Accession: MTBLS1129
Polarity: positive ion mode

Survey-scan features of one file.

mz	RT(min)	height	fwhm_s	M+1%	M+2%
337.840	5.63	5.6e3	2	-	-
245.641	5.63	4.8e3	3	-	-
244.625	5.63	4.6e3	3	-	-
574.240	5.63	4.4e3	3	-	-
304.104	5.63	7.9e3	2	-	-
357.277	5.64	7.7e3	3	29	-
452.274	5.66	4.5e3	3	-	-
350.254	5.67	4.5e3	8	-	-
518.323	5.68	2.8e4	3	26	5
255.942	5.68	9.9e3	2	-	-
278.638	5.68	7.3e3	3	-	-
437.346	5.68	6.9e3	3	33	-
266.638	5.69	2.7e4	3	27	-
516.305	5.69	1.0e4	3	24	-
578.277	5.69	5.2e3	3	36	-
542.324	5.69	4.9e3	3	-	-
229.269	5.69	4.4e3	3	-	-
255.945	5.70	1.0e4	28	-	-
711.460	5.70	8.0e3	3	40	-
231.907	5.70	5.7e3	15	-	-
450.289	5.70	5.1e3	3	-	-
322.271	5.72	2.0e4	2	21	-
264.268	5.72	7.9e3	3	-	-
140.999	5.74	1.1e4	137	-	-
149.059	5.74	1.6e4	3	-	-
272.933	5.74	7.2e3	28	-	-
236.999	5.74	5.7e3	32	-	-
184.002	5.75	1.1e4	30	-	-
118.064	5.75	1.5e4	127	-	-
239.966	5.76	7.7e3	20	23	-
370.357	5.77	4.4e3	4	-	-
410.268	5.77	3.3e4	3	18	4
454.329	5.77	1.7e4	3	24	-
245.615	5.77	7.1e3	3	-	-
246.643	5.77	5.0e3	2	-	-
410.264	5.78	3.1e4	3	19	-
447.181	5.78	6.7e3	3	-	-
490.223	5.78	5.5e3	3	23	-
474.256	5.78	5.2e3	3	-	-
311.257	5.78	5.0e3	4	21	-
374.320	5.78	4.8e3	3	-	-
434.267	5.78	4.5e3	3	21	-
308.616	5.80	2.5e4	3	33	-
513.297	5.80	2.0e4	2	57	-
258.650	5.80	1.9e4	3	43	-
595.264	5.80	1.6e4	3	22	-
275.644	5.80	1.4e4	4	25	-
532.278	5.80	1.2e4	2	19	8
457.232	5.80	8.8e3	2	19	-
601.278	5.80	6.8e3	3	29	-
562.300	5.80	6.8e3	4	-	-
259.651	5.80	4.6e3	3	28	-
268.636	5.80	4.6e3	4	-	-
494.727	5.81	2.6e4	2	-	-
476.313	5.81	1.2e4	3	29	-
317.111	5.81	7.3e3	4	59	-
494.845	5.81	7.1e3	2	39	-
372.309	5.81	4.0e4	2	20	-
258.278	5.82	9.1e3	2	18	-
304.301	5.83	4.0e4	3	21	-
502.292	5.83	1.2e4	4	25	-
504.304	5.83	7.0e3	3	-	-
236.999	5.83	4.5e3	4	-	-
255.193	5.83	3.5e4	3	-	-
260.638	5.83	1.4e4	4	31	-
858.525	5.84	8.0e3	3	54	23
300.221	5.84	1.5e4	3	24	-
277.236	5.84	8.8e3	3	16	-
256.299	5.84	6.3e3	4	-	-
518.319	5.84	4.4e3	3	-	-
322.295	5.85	6.6e3	3	22	-
343.244	5.86	1.9e4	3	19	-
511.159	5.86	1.3e4	3	23	-
321.262	5.86	1.2e4	3	-	-
325.196	5.86	4.6e3	3	-	-
527.130	5.86	7.5e3	3	28	16
302.305	5.87	1.7e4	3	21	-
361.272	5.87	8.1e3	7	27	-
284.295	5.87	5.2e3	3	-	-
279.233	5.88	1.7e4	3	-	-
483.324	5.88	5.2e3	2	-	-
337.271	5.88	6.9e3	7	26	-
415.353	5.89	1.1e4	3	28	-
478.293	5.89	8.2e3	3	22	-
258.650	5.90	4.3e3	3	-	-
568.336	5.91	7.2e3	3	37	-
279.647	5.91	3.3e4	3	28	-
542.320	5.91	1.4e4	3	26	-
604.293	5.91	6.0e3	3	32	-
291.646	5.92	5.6e3	3	36	-
544.338	5.93	1.7e4	3	27	10
442.353	5.93	1.6e4	3	23	-
291.197	5.93	5.9e3	3	-	-
440.276	5.94	1.3e4	3	23	-
605.549	5.94	6.0e3	102	-	-
761.587	5.95	4.6e3	22	-	-
464.316	5.96	6.0e3	3	23	-
215.092	5.96	5.3e3	67	-	-
482.548	5.96	2.7e4	2	-	-
566.276	5.96	2.1e4	3	26	-
